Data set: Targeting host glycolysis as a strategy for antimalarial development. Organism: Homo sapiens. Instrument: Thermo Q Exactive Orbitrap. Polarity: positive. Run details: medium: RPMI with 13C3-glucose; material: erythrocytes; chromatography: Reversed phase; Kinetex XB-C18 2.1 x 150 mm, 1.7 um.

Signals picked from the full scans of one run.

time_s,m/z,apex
78,719.382,8.6e5
78,755.051,8.2e5
78,657.919,6.2e5
78,756.249,6.0e5
79,79.022,2.6e9
79,721.288,7.9e6
79,688.594,7.0e6
79,757.402,6.5e6
79,841.112,4.3e6
79,247.144,2.7e6
79,794.893,2.1e6
79,757.653,2.0e6
79,631.295,1.7e6
79,686.501,1.4e6
79,758.203,1.4e6
79,719.241,1.3e6
79,757.954,1.3e6
79,757.901,1.1e6
79,840.332,9.4e5
79,717.763,9.1e5
79,794.789,8.5e5
79,756.951,7.6e5
79,753.501,7.5e5
79,838.940,6.8e5
80,376.260,5.4e6
80,120.048,2.4e6
80,841.669,2.2e6
80,758.002,1.8e6
80,689.231,1.4e6
80,797.843,1.3e6
80,761.300,1.0e6
80,891.001,1.0e6
80,842.559,9.6e5
80,657.788,7.6e5
80,393.286,3.2e6
80,890.825,2.5e6
80,890.884,1.9e6
80,797.791,1.8e6
80,631.254,1.5e6
80,890.530,1.4e6
80,890.944,1.3e6
80,753.549,1.2e6
80,689.278,1.2e6
80,154.994,1.1e6
80,157.041,1.0e6
80,157.028,9.0e5
80,631.130,8.9e5
80,755.801,8.2e5
80,756.405,7.8e5
81,79.022,3.5e9
81,248.927,3.5e6
81,145.490,1.2e6
81,155.991,6.9e5
81,685.183,6.0e5
81,79.022,3.5e9
81,144.988,2.5e7
81,246.931,1.1e7
81,150.951,4.4e6
81,145.988,3.4e6
81,145.986,2.6e6
81,287.978,2.5e6
81,146.986,2.0e6
81,184.995,1.3e6
81,658.785,1.2e6
81,213.963,1.1e6
81,165.501,1.1e6
81,250.928,1.1e6
81,157.042,1.1e6
81,228.965,1.0e6
81,144.490,9.4e5
81,166.502,8.9e5
81,279.903,8.1e5
81,168.917,7.2e5
81,164.967,6.7e5
81,186.944,5.7e5
81,245.934,5.4e5
82,146.007,1.8e6
82,421.318,1.5e6
82,176.009,1.4e6
82,160.497,1.2e6
82,185.993,7.0e5
82,293.926,6.9e5
82,161.027,5.4e5
82,258.955,4.5e5
83,281.900,2.5e6
83,291.929,1.7e6
83,143.990,1.5e6
83,191.978,9.6e5
83,279.947,3.9e5
83,81.018,1.9e8
83,157.035,1.7e8
83,80.025,8.3e7
83,80.021,3.1e7
83,167.487,2.5e6
83,230.959,1.8e6
83,277.950,1.1e6
83,126.494,9.2e5
83,355.920,8.8e5
83,157.515,8.5e5
83,244.936,7.2e5
83,78.014,6.1e5
83,252.924,4.6e5
84,158.035,3.0e6
84,209.965,2.2e6
84,283.897,1.9e6
84,277.906,1.2e6
84,308.973,1.1e6
84,248.932,9.3e5
84,79.007,9.3e5
84,259.940,6.9e5
84,357.916,5.1e5
84,247.931,4.6e5
85,134.045,1.0e7
85,137.476,5.2e5
85,136.076,4.5e5
85,88.077,8.8e5
85,259.984,7.0e5
85,76.040,6.7e5
85,232.956,6.6e5
86,79.022,3.6e9
86,256.960,7.4e6
86,137.002,6.4e6
86,301.958,2.2e6
86,263.934,1.4e6
86,153.489,1.4e6
86,240.988,1.4e6
86,138.000,1.2e6
86,258.961,1.2e6
86,260.956,7.3e5
86,74.025,7.0e5
86,219.973,6.9e5
86,265.930,6.5e5
86,275.959,6.5e5
86,162.974,6.4e5
86,254.965,4.6e5
86,97.996,4.5e5
86,255.963,4.1e5
86,252.108,3.5e5
86,273.963,3.9e6
86,178.946,2.1e6
86,245.968,1.7e6
86,196.957,6.9e5
86,134.956,5.7e5
86,172.977,5.4e5
86,152.952,5.4e5
87,168.962,8.3e5
88,134.045,1.4e7
88,195.949,3.0e6
88,88.040,2.1e6
88,116.035,1.4e6
88,473.120,6.6e5
88,116.006,5.9e5
88,186.928,5.5e5
88,631.211,5.5e5
88,265.978,3.7e5
88,65.995,1.0e6
88,167.954,6.8e5
88,128.951,5.8e5
88,841.390,4.9e5
89,81.018,1.6e8
89,427.095,1.0e6
89,758.150,6.4e5
89,185.965,5.4e5
89,79.105,4.9e5
90,83.017,8.7e5
90,157.029,9.2e5
91,79.022,3.2e9
91,81.018,1.6e8
91,157.042,1.0e6
92,123.056,1.1e7
93,150.058,1.0e6
93,79.008,5.2e5
93,79.043,4.0e5
93,137.046,3.6e5
93,132.102,1.5e7
93,86.097,5.5e6
93,182.081,2.0e6
93,136.076,1.1e6
93,338.102,5.3e5
93,165.055,5.0e5
93,79.038,4.8e5
94,209.944,4.8e5
95,223.944,1.8e6
95,219.973,4.3e5
95,79.020,1.8e7
95,100.076,7.1e6
95,107.001,6.6e5
96,157.042,4.6e5
96,186.956,4.4e5
97,80.021,2.0e7
97,118.508,5.5e5
98,81.018,1.0e8
98,162.974,6.0e5
98,79.022,1.8e9
99,177.164,3.4e6
99,320.091,2.4e6
99,257.248,5.5e5
100,109.102,1.7e6
100,195.175,1.4e6
100,290.135,6.6e5
100,91.022,5.6e5
100,193.159,5.6e5
100,241.155,4.1e5
100,688.412,3.4e5
100,308.091,3.8e7
100,279.159,3.1e6
100,330.073,1.3e6
100,179.049,5.8e5
100,93.038,5.4e5
101,346.047,5.7e5
102,150.027,5.5e5
102,267.970,6.0e5
102,172.957,5.2e5
102,205.086,3.9e5
103,223.064,1.0e6
103,459.172,4.3e5
103,476.199,4.3e5
103,311.996,3.8e5
103,445.120,3.5e5
103,80.021,1.4e7
103,297.083,3.1e5
104,113.108,2.1e6
105,81.018,6.8e7
105,114.092,2.8e6
105,113.964,2.2e6
105,233.982,1.3e6
105,149.941,5.8e5
105,131.930,5.7e5
105,236.992,4.8e5
105,615.175,3.8e5
105,396.979,3.2e5
108,81.026,3.1e6
108,79.022,1.4e9
108,114.092,2.5e6
109,128.951,1.7e6
109,188.071,4.9e5
110,114.092,2.7e6
111,113.964,2.0e6
112,81.018,5.8e7
112,348.071,6.8e5
113,113.964,2.0e6
113,79.030,1.0e6
113,97.512,5.8e5
113,166.943,3.7e5
115,79.022,9.7e8
117,81.026,1.8e6
118,88.507,4.6e5
118,100.015,4.2e5
119,113.964,2.0e6
119,274.092,4.0e5
121,79.022,6.9e8
122,109.020,5.1e5
124,79.022,7.2e8
126,158.961,4.3e6
126,130.050,2.6e6
127,81.018,2.7e7
128,81.521,5.4e5
128,100.015,5.2e5
132,177.164,3.7e6
132,257.248,8.6e5
132,223.064,6.8e5
132,476.199,3.8e5
132,211.169,3.3e5
132,175.148,3.2e5
132,459.172,3.2e5
133,109.102,2.2e6
133,195.175,1.9e6
133,193.159,5.1e5
133,79.022,4.9e8
134,74.061,9.3e6
136,135.946,8.5e5
136,163.940,4.8e5
136,143.959,4.0e5
136,153.956,3.2e5
137,141.959,1.2e6
137,161.970,4.4e5
141,307.083,2.5e6
144,79.022,3.0e8
144,159.969,5.9e5
145,107.951,6.8e5
145,125.961,5.6e5
145,121.085,4.8e5
146,81.018,1.4e7
148,79.022,3.6e8
148,154.990,6.9e5
148,111.021,6.9e5
148,102.035,6.2e5
150,81.018,1.8e7
150,70.014,7.6e5
153,186.981,3.6e5
154,116.972,5.8e5
154,238.928,4.7e5
154,210.933,4.6e5
155,79.022,2.6e8
155,184.986,8.8e5
155,182.985,5.4e5
156,139.988,5.7e5
156,280.163,3.8e5
157,166.086,4.8e6
157,97.992,3.1e5
157,120.081,4.4e6
157,178.167,3.2e5
159,79.022,2.1e8
160,74.061,9.2e6
161,79.022,2.1e8
161,81.018,9.4e6
161,100.076,9.2e6
164,100.076,1.1e7
165,79.022,1.9e8
165,74.061,9.9e6
168,100.076,1.2e7
168,79.022,1.9e8
168,74.061,9.7e6
174,79.022,1.6e8
176,79.022,1.7e8
176,81.018,8.3e6
